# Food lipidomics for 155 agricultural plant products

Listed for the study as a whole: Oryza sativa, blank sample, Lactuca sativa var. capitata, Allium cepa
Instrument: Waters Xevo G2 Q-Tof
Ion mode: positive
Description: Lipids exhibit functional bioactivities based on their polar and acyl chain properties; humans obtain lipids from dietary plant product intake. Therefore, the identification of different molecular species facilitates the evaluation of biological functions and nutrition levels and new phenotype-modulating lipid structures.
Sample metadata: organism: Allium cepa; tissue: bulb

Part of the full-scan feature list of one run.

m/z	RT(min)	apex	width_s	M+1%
118.090	11.17	4.0e2	1	-
129.103	11.17	4.1e2	3	-
198.163	11.17	3.4e2	3	-
111.093	11.18	3.5e2	2	-
712.512	11.18	3.0e2	3	-
688.462	11.18	3.6e2	1	-
241.208	11.18	2.4e2	2	-
149.033	11.19	3.9e2	2	-
241.203	11.19	3.8e2	2	-
1196.116	11.20	4.5e2	5	-
1235.131	11.20	3.7e2	1	-
427.370	11.20	2.9e2	2	-
190.946	11.21	2.7e2	2	-
118.085	11.21	3.6e2	2	-
689.506	11.21	2.9e2	2	-
413.266	11.22	2.7e2	3	-
710.476	11.22	2.6e2	4	42
338.338	11.22	3.9e2	2	-
1284.014	11.22	4.8e2	3	-
199.168	11.22	3.4e2	2	-
129.106	11.23	6.4e2	4	-
1282.994	11.23	5.6e2	4	-
171.150	11.23	5.2e2	3	-
715.423	11.23	3.5e2	3	-
1234.145	11.23	2.4e2	2	-
1283.992	11.23	7.9e2	5	-
688.504	11.23	2.6e2	4	-
714.515	11.23	2.5e2	2	-
427.388	11.24	3.2e2	3	-
712.495	11.24	2.8e2	2	-
1235.143	11.24	4.4e2	5	-
690.505	11.24	4.4e2	6	-
153.130	11.24	3.0e2	2	-
131.037	11.24	2.4e2	1	-
1284.987	11.25	7.0e2	2	50
1281.983	11.25	4.1e2	2	-
207.160	11.25	3.5e2	4	-
1282.001	11.25	4.8e2	5	-
1285.952	11.25	2.4e2	2	-
207.154	11.26	4.9e2	1	-
279.163	11.26	3.9e2	2	-
693.448	11.26	3.0e2	3	-
171.155	11.26	3.4e2	2	-
259.184	11.27	2.5e2	2	-
171.145	11.27	7.2e2	2	-
130.050	11.27	4.9e2	2	-
1282.973	11.28	4.5e2	3	-
199.172	11.28	3.8e2	1	-
114.094	11.28	2.5e2	2	-
279.160	11.28	2.5e2	2	-
1282.003	11.29	3.7e2	1	120
1283.958	11.29	3.2e2	1	-
156.115	11.30	3.1e2	2	-
118.091	11.30	2.5e2	5	-
1194.094	11.30	7.8e2	2	-
279.151	11.30	5.8e2	1	-
241.211	11.31	4.6e2	2	-
241.203	11.31	4.4e2	4	-
714.503	11.31	3.3e2	2	-
149.935	11.31	8.6e2	4	-
111.093	11.32	4.3e2	3	-
691.509	11.32	2.9e2	2	-
129.105	11.34	7.0e2	3	-
1286.007	11.35	3.2e2	4	-
279.093	11.35	2.6e2	1	-
139.123	11.36	5.2e2	1	-
188.201	11.36	3.9e2	1	-
1194.117	11.36	3.1e2	1	-
1197.143	11.37	5.8e2	2	-
712.484	11.37	2.7e2	2	-
392.280	11.38	4.5e2	1	-
279.162	11.38	5.0e2	4	-
111.092	11.38	4.0e2	2	-
183.151	11.38	2.8e2	1	-
712.504	11.38	2.4e2	6	-
871.562	11.39	3.3e2	1	-
167.035	11.39	5.0e2	4	-
1284.006	11.40	4.2e2	5	-
710.469	11.40	3.2e2	2	-
693.465	11.40	2.7e2	4	-
327.073	11.40	2.7e2	1	-
118.090	11.41	3.8e2	2	-
198.164	11.41	2.6e2	3	-
690.501	11.42	5.9e2	2	-
199.171	11.42	3.9e2	2	-
139.121	11.42	3.8e2	3	-
1286.981	11.42	3.4e2	4	-
1284.034	11.43	4.1e2	2	-
169.134	11.43	4.1e2	2	-
427.375	11.43	2.6e2	2	-
689.483	11.44	4.7e2	2	-
1284.985	11.45	5.0e2	3	-
151.101	11.45	2.5e2	2	-
241.710	11.45	2.4e2	2	-
111.091	11.45	4.0e2	2	-
199.174	11.45	2.7e2	4	-
1197.110	11.45	3.9e2	2	-
241.143	11.45	2.5e2	1	-
392.286	11.46	4.8e2	9	-
689.497	11.46	5.5e2	2	-
241.200	11.48	4.2e2	2	-
1196.132	11.48	3.3e2	3	-
279.096	11.48	2.4e2	2	-
688.485	11.49	4.9e2	5	-
279.157	11.49	3.9e2	2	-
1195.127	11.50	5.4e2	2	-
171.149	11.50	4.9e2	3	21
129.099	11.50	2.4e2	2	-
1195.151	11.51	3.3e2	2	-
714.509	11.51	2.9e2	7	-
338.338	11.51	2.7e2	2	-
688.497	11.51	6.2e2	2	-
118.089	11.52	3.6e2	3	-
241.205	11.52	5.4e2	2	-
167.034	11.52	4.3e2	5	-
111.094	11.52	3.0e2	3	-
279.162	11.53	4.1e2	3	-
427.379	11.53	3.8e2	3	-
710.469	11.54	3.1e2	2	-
690.507	11.54	3.5e2	2	-
279.167	11.55	2.7e2	3	-
171.135	11.55	2.6e2	4	-
279.153	11.56	3.7e2	3	-
427.373	11.56	5.5e2	2	-
111.090	11.57	5.5e2	1	-
249.209	11.58	3.8e2	2	-
171.141	11.58	3.0e2	1	-
169.139	11.58	3.0e2	2	-
129.102	11.59	5.8e2	4	-
167.037	11.59	4.8e2	2	-
125.108	11.60	2.6e2	3	-
149.030	11.60	5.2e2	2	-
169.135	11.61	3.2e2	2	-
392.283	11.62	4.4e2	1	-
171.144	11.62	2.7e2	2	-
139.042	11.62	2.6e2	2	-
690.508	11.63	4.5e2	1	-
199.173	11.63	3.3e2	4	-
111.093	11.63	4.9e2	2	-
209.085	11.63	3.0e2	3	-
209.072	11.64	4.6e2	2	-
169.133	11.64	2.4e2	2	-
688.486	11.67	5.6e2	7	51
712.487	11.67	2.7e2	3	-
392.285	11.68	4.4e2	2	-
129.108	11.68	3.0e2	2	-
427.380	11.68	2.5e2	3	-
171.142	11.68	6.1e2	2	-
171.152	11.68	3.8e2	8	-
171.149	11.71	5.7e2	2	-
413.263	11.71	4.5e2	1	-
279.162	11.71	4.1e2	4	-
190.959	11.71	9.5e2	6	-
188.962	11.71	7.9e2	2	-
714.502	11.71	2.7e2	3	-
392.292	11.72	4.5e2	3	-
129.106	11.72	3.7e2	3	-
693.437	11.72	2.6e2	2	-
125.108	11.72	2.6e2	2	-
199.169	11.73	3.1e2	2	-
695.457	11.74	2.6e2	1	-
241.201	11.74	5.1e2	2	-
167.038	11.74	5.0e2	2	-
129.103	11.75	4.3e2	2	-
690.508	11.75	3.6e2	6	-
279.159	11.75	4.5e2	4	-
392.277	11.75	3.9e2	2	-
712.503	11.75	2.9e2	3	-
392.299	11.76	3.6e2	1	-
338.338	11.76	3.5e2	3	-
169.135	11.76	2.6e2	4	-
209.081	11.76	2.4e2	4	-
149.024	11.77	7.9e2	4	-
111.094	11.77	3.8e2	3	-
167.033	11.78	5.5e2	2	-
392.281	11.79	4.6e2	3	-
199.168	11.79	3.0e2	3	-
573.488	11.80	2.6e2	1	-
714.518	11.80	2.6e2	2	-
167.037	11.81	5.3e2	4	-
111.094	11.81	3.3e2	3	-
688.493	11.82	5.7e2	2	-
693.444	11.82	2.5e2	3	-
171.152	11.82	4.5e2	4	-
712.490	11.82	2.7e2	4	-
338.346	11.83	5.5e2	2	-
392.295	11.83	3.7e2	2	-
118.088	11.83	7.3e2	1	-
392.288	11.83	4.6e2	4	-
690.498	11.84	2.3e2	3	-
129.105	11.85	5.4e2	3	-
688.481	11.85	3.8e2	3	-
190.961	11.85	7.3e2	2	-
129.060	11.85	2.4e2	2	-
149.022	11.86	7.5e2	2	-
171.148	11.86	3.5e2	2	-
129.101	11.87	4.1e2	2	-
691.502	11.87	3.6e2	2	-
693.459	11.87	2.4e2	1	-
139.044	11.88	3.0e2	1	-
689.493	11.89	3.6e2	2	-
688.465	11.89	2.8e2	2	-
241.203	11.90	4.9e2	5	-
688.509	11.91	4.7e2	2	-
169.134	11.91	2.9e2	2	-
167.033	11.92	3.3e2	2	-
199.176	11.92	2.6e2	2	-
190.959	11.92	7.8e2	10	-
129.105	11.92	4.9e2	6	-
156.135	11.92	2.6e2	2	-
156.115	11.93	5.2e2	1	-
111.094	11.93	3.4e2	3	-
450.354	11.93	2.9e2	1	-
188.956	11.93	7.0e2	2	-
690.501	11.94	2.9e2	2	-
118.091	11.94	2.6e2	2	-
169.138	11.94	2.8e2	2	-
213.147	11.95	3.5e2	1	-
693.450	11.95	2.9e2	3	-
241.199	11.96	6.2e2	2	-
710.463	11.96	2.9e2	2	-
279.163	11.96	3.9e2	2	-
118.089	11.97	5.4e2	2	-
338.339	11.97	2.7e2	3	-
149.025	11.97	7.6e2	3	16
695.454	11.97	5.1e2	2	-
118.084	11.97	3.5e2	2	-
171.152	11.97	3.4e2	2	-
691.503	11.97	2.5e2	3	-
125.109	11.97	2.4e2	1	-
167.036	11.98	5.2e2	2	-
188.960	11.98	8.9e2	13	-
241.205	11.98	4.2e2	3	-
427.376	11.98	3.0e2	4	-
712.495	11.98	2.7e2	2	-
714.507	11.99	2.5e2	4	-
207.159	12.00	3.1e2	5	-
199.168	12.00	3.6e2	3	-
129.109	12.00	2.6e2	3	-
167.031	12.01	3.8e2	1	-
338.344	12.01	3.7e2	5	-
1262.121	12.01	2.5e2	2	-
689.497	12.03	3.0e2	1	-
1263.191	12.03	2.8e2	3	-
714.508	12.03	3.3e2	2	-
413.257	12.03	3.0e2	1	-
190.956	12.05	9.3e2	2	-
392.290	12.05	5.1e2	2	-
183.103	12.05	6.4e2	2	-
690.526	12.05	2.6e2	3	-
1261.154	12.06	5.2e2	2	90
241.200	12.06	3.7e2	2	-
207.157	12.06	3.1e2	2	-
111.092	12.07	4.0e2	5	-
169.136	12.07	3.0e2	3	-
1350.031	12.07	2.4e2	3	-
129.102	12.07	4.9e2	5	-
688.481	12.08	5.1e2	3	-
1261.174	12.08	6.7e2	5	-
171.148	12.09	3.4e2	2	-
198.163	12.09	3.1e2	1	-
1263.174	12.09	4.6e2	2	-
241.207	12.09	3.6e2	3	-
169.133	12.10	2.9e2	1	-
190.957	12.11	7.3e2	2	-
419.316	12.11	2.8e2	3	-
338.340	12.11	4.1e2	4	-
190.960	12.12	8.9e2	2	-
118.086	12.13	5.9e2	2	-
130.051	12.14	3.6e2	2	-
690.500	12.15	2.7e2	4	-
279.157	12.16	3.8e2	2	-
118.089	12.16	3.4e2	3	-
1262.166	12.16	2.9e2	2	-
183.104	12.16	2.4e2	3	-
171.151	12.17	3.1e2	3	-
693.458	12.17	3.2e2	2	-
688.496	12.18	6.4e2	3	-
129.102	12.18	4.2e2	4	-
241.203	12.18	7.0e2	3	-
167.036	12.18	4.3e2	6	-
111.086	12.18	3.8e2	1	-
149.025	12.19	8.6e2	7	-
710.468	12.19	4.0e2	2	-
279.161	12.19	3.7e2	4	-
114.094	12.19	2.6e2	4	-
427.381	12.20	3.9e2	2	-
147.931	12.21	8.5e2	3	-
171.149	12.21	3.9e2	2	-
413.264	12.21	2.6e2	3	-
149.028	12.21	9.4e2	3	-
688.474	12.21	3.2e2	1	-
129.099	12.22	4.0e2	3	-
688.497	12.23	4.7e2	5	-
427.375	12.23	4.5e2	2	-
689.497	12.23	3.4e2	2	-
188.960	12.24	9.4e2	2	-
147.934	12.24	8.4e2	2	-
169.136	12.24	3.3e2	5	-
673.481	12.24	3.1e2	1	-
171.143	12.24	4.8e2	2	-
279.157	12.24	3.8e2	4	-
693.461	12.24	3.0e2	3	-
167.035	12.25	4.0e2	3	-
118.085	12.25	4.1e2	1	-
392.281	12.25	3.6e2	2	-
111.093	12.25	2.9e2	1	-
171.152	12.25	2.8e2	2	-
207.147	12.26	3.1e2	2	-
1264.182	12.26	2.5e2	3	-
427.366	12.26	2.4e2	4	-
190.959	12.27	9.2e2	8	-
690.493	12.27	4.2e2	1	-
338.337	12.28	2.6e2	2	-
125.108	12.28	4.2e2	2	-
171.144	12.28	3.2e2	1	-
139.125	12.28	2.5e2	5	-
714.500	12.29	4.6e2	2	-
130.053	12.29	2.9e2	6	-
710.453	12.29	3.1e2	2	-
712.500	12.29	3.0e2	3	-
207.160	12.30	3.3e2	2	-
688.478	12.31	4.0e2	3	-
427.387	12.31	2.8e2	2	-
139.121	12.31	2.6e2	2	-
111.094	12.31	4.2e2	2	-
338.343	12.31	3.2e2	2	-
690.505	12.32	3.0e2	3	-
392.289	12.33	5.7e2	3	-
693.443	12.33	5.1e2	2	-
171.150	12.33	4.6e2	4	-
371.305	12.33	2.5e2	1	-
118.089	12.34	3.2e2	5	-
199.176	12.34	2.5e2	2	-
188.962	12.34	5.9e2	3	-
688.501	12.34	4.0e2	2	-
147.930	12.35	7.6e2	2	-
139.049	12.35	3.8e2	2	-
199.169	12.36	4.1e2	3	-
169.136	12.36	2.9e2	2	-
230.251	12.36	2.5e2	1	-
690.515	12.36	3.7e2	5	-
241.202	12.37	4.4e2	6	-
171.146	12.37	4.5e2	3	-
102.093	12.38	2.5e2	1	-
427.376	12.39	4.1e2	3	-
279.160	12.39	3.7e2	3	-
198.165	12.39	2.4e2	4	-
130.051	12.40	2.9e2	4	-
338.346	12.40	3.7e2	2	-
392.280	12.41	5.5e2	4	-
129.105	12.41	3.6e2	5	-
171.150	12.41	3.4e2	2	-
241.205	12.41	5.1e2	4	-
171.153	12.43	3.4e2	1	-
413.259	12.43	3.0e2	3	-
693.427	12.43	2.9e2	2	-
714.487	12.44	3.3e2	2	-
279.159	12.44	6.1e2	2	-
241.199	12.45	3.6e2	2	-
714.512	12.45	2.8e2	2	-
573.488	12.45	2.7e2	2	-
338.339	12.45	3.3e2	2	-
207.158	12.48	5.3e2	2	-
139.044	12.48	3.0e2	2	-
545.335	12.48	2.5e2	1	-
392.288	12.50	4.2e2	2	-
118.089	12.52	2.8e2	2	-
371.324	12.52	2.7e2	2	-
169.135	12.53	2.9e2	3	-
693.433	12.54	3.0e2	1	-
111.092	12.54	3.8e2	5	-
427.382	12.54	3.2e2	3	-
714.500	12.54	2.6e2	4	-
171.148	12.54	3.4e2	2	-
689.497	12.55	2.5e2	3	-
710.471	12.56	3.4e2	2	-
413.263	12.56	2.7e2	3	-
199.171	12.56	5.1e2	2	-
693.465	12.56	2.4e2	5	-
163.135	12.57	3.0e2	3	-
167.035	12.58	3.4e2	3	-
279.158	12.58	3.5e2	3	-
111.118	12.58	3.2e2	4	-
130.049	12.58	3.1e2	2	-
427.373	12.58	2.7e2	2	-
714.512	12.59	5.6e2	2	-
392.286	12.59	4.2e2	3	-
338.336	12.59	3.7e2	5	-
190.960	12.59	8.1e2	5	-
169.134	12.60	3.0e2	6	-
188.956	12.60	9.0e2	2	-
198.161	12.60	3.6e2	3	-
129.102	12.61	5.9e2	5	-
689.502	12.61	4.4e2	2	-
226.186	12.62	2.9e2	1	-
688.491	12.62	4.2e2	2	-
171.148	12.62	3.8e2	4	-
690.505	12.62	3.5e2	3	-
689.486	12.63	3.3e2	3	-
